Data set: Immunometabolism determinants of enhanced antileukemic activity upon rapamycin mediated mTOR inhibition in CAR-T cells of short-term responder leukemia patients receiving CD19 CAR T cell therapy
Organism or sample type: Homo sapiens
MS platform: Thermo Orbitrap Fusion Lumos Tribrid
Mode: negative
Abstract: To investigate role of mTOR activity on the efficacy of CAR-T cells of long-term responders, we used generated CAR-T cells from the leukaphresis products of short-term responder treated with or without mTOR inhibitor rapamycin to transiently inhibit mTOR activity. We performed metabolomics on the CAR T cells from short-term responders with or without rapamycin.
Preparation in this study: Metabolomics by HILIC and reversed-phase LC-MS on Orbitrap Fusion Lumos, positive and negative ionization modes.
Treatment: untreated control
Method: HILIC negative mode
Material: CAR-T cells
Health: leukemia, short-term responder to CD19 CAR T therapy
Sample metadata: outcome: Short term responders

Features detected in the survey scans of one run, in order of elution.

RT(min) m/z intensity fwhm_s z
1.49 339.327 5.6e4 20 -
1.49 182.997 4.7e4 6 -
1.49 186.114 4.3e4 20 -
1.50 297.243 5.2e5 12 -
1.50 112.982 1.3e5 5 -
1.50 171.078 1.2e5 20 -
1.50 182.955 7.5e4 16 -
1.50 328.168 7.5e4 8 -
1.50 288.981 4.7e4 8 -
1.50 137.028 4.6e4 17 -
1.50 248.582 4.5e4 6 -
1.50 79.957 4.3e4 12 -
1.51 213.150 2.2e5 12 1
1.51 327.164 1.3e5 6 -
1.51 76.970 1.3e5 20 -
1.51 166.994 1.0e5 364 -
1.51 129.031 7.1e4 21 -
1.51 303.181 6.4e4 7 -
1.51 88.988 6.0e4 14 -
1.51 333.111 5.2e4 6 -
1.51 185.046 5.1e4 20 -
1.51 228.205 4.8e4 17 -
1.52 339.200 5.7e5 230 -
1.52 232.925 1.6e5 14 -
1.52 132.992 1.3e5 325 -
1.52 256.961 9.9e4 13 -
1.52 288.009 9.1e4 6 -
1.52 257.212 8.6e4 11 -
1.52 96.009 4.2e4 27 -
1.53 269.212 4.4e5 9 1
1.53 118.927 3.7e5 14 -
1.53 269.249 2.8e5 17 1
1.53 265.148 2.5e5 24 -
1.53 281.249 2.4e5 19 -
1.53 365.267 1.9e5 12 1
1.53 351.221 1.4e5 12 -
1.53 112.015 1.4e5 16 -
1.53 337.236 1.4e5 13 -
1.53 115.076 1.2e5 9 -
1.53 241.217 1.1e5 18 -
1.53 298.247 8.2e4 15 -
1.53 287.970 8.1e4 36 -
1.53 296.981 7.9e4 31 -
1.53 98.949 7.0e4 18 -
1.53 297.280 6.7e4 19 -
1.53 213.186 6.0e4 17 -
1.53 337.311 5.8e4 21 -
1.53 381.374 4.8e4 19 -
1.54 241.996 3.9e5 5 2
1.54 227.202 3.0e5 17 -
1.54 110.976 2.6e5 5 -
1.54 379.252 2.3e5 12 1
1.54 653.302 1.7e5 5 1
1.54 242.995 1.4e5 6 -
1.54 136.991 1.3e5 18 -
1.54 310.202 1.2e5 8 -
1.54 112.981 9.8e4 16 -
1.54 160.911 9.0e4 115 -
1.54 367.358 7.3e4 18 -
1.54 288.024 5.6e4 29 -
1.54 253.217 5.3e4 19 -
1.54 171.139 5.1e4 20 -
1.54 317.161 4.5e4 20 -
1.55 146.966 5.4e5 2 -
1.55 207.012 1.9e5 7 -
1.55 371.066 8.1e4 6 -
1.55 143.035 6.0e4 15 -
1.55 185.155 4.7e4 17 -
1.55 193.160 1.2e5 4 -
1.55 249.186 1.1e5 4 -
1.55 127.040 1.0e5 5 -
1.55 116.010 9.5e4 19 -
1.57 199.134 2.7e5 8 1
1.57 311.223 9.0e4 7 -
1.57 180.034 7.6e4 6 -
1.57 355.188 7.2e4 19 -
1.58 115.004 5.6e5 15 -
1.58 243.197 1.3e5 5 -
1.58 283.192 8.3e4 14 -
1.58 346.260 6.3e4 20 -
1.58 158.061 6.1e4 14 -
1.58 295.155 4.5e4 6 -
1.59 160.937 2.2e5 12 -
1.59 183.992 2.0e5 342 -
1.59 226.109 6.5e4 5 -
1.59 255.160 6.2e4 12 -
1.59 378.153 5.5e4 6 -
1.59 269.176 5.3e4 12 -
1.59 197.118 4.3e4 7 -
1.60 185.118 4.5e5 4 1
1.60 220.147 3.0e5 4 -
1.60 229.181 1.7e5 4 -
1.60 227.129 1.3e5 5 -
1.60 241.145 1.1e5 10 -
1.60 206.155 1.1e5 359 -
1.60 270.171 9.2e4 3 -
1.60 313.239 8.6e4 10 -
1.60 375.179 7.9e4 4 -
1.60 281.060 5.3e4 11 -
1.60 192.116 4.3e4 3 -
